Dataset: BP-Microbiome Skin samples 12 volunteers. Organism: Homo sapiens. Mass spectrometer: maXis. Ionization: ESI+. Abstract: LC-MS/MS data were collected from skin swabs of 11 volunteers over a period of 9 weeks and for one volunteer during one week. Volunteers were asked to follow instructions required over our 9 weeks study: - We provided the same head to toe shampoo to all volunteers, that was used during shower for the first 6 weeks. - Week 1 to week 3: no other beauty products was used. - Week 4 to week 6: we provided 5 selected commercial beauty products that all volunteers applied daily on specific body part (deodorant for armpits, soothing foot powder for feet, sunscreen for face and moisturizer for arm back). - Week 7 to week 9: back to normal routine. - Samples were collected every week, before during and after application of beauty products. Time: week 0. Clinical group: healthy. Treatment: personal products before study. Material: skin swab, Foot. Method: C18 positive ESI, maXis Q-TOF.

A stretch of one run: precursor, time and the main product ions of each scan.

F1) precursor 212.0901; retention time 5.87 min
195.1093 100
130.0887 96
96.0907 93
157.0225 91
210.1413 87
169.9840 76
175.0371 72
193.1538 71
98.9846 69
164.0495 63
153.9685 62
177.1678 60
151.9744 56

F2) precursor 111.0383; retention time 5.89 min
111.0396 100
97.0244 87
102.0358 76
105.0111 74
98.0060 73
99.0142 47
100.1231 40
87.0016 22

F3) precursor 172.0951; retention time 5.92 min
148.9743 100
160.0888 65
172.0923 55
149.9763 48
155.0680 46
88.0449 45
149.9325 43
87.0424 40
107.9547 37
131.9690 21

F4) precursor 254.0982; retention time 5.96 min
172.0959 100
195.1843 45
83.0824 34
89.0720 33
248.9323 31
173.1006 30
219.2081 30
172.1264 27
205.0772 27
177.0513 24
143.0468 23
229.9984 22
232.9806 20
186.1158 20
208.1289 19
235.2040 18
237.2171 17
140.8701 12
172.8104 7

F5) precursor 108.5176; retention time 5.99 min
98.5114 100
99.5115 81
100.0178 47
98.0120 34

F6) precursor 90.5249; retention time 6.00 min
88.5232 100
88.0226 91
87.0053 49

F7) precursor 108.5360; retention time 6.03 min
98.0164 100
88.0244 97
96.0065 96
107.0149 93
86.0032 89
86.9979 88
97.0303 85

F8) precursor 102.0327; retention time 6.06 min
88.0242 100
99.0241 41
97.0287 35
79.0199 29
90.8671 11

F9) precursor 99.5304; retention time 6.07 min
88.0020 100
88.0225 90

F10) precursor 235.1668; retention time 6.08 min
235.1689 100
162.0086 18
179.1154 17
219.2109 15
210.9807 11
195.0231 7

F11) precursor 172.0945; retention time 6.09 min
148.9765 100
112.0727 26
130.9638 23
89.9409 21
162.0238 20
153.1308 16

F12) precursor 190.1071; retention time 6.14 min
190.1100 100
130.0943 42
150.9469 36
152.9711 34
108.0560 32
87.0453 31
154.9667 31
173.0849 29
148.0907 28
172.9568 13
167.9890 12
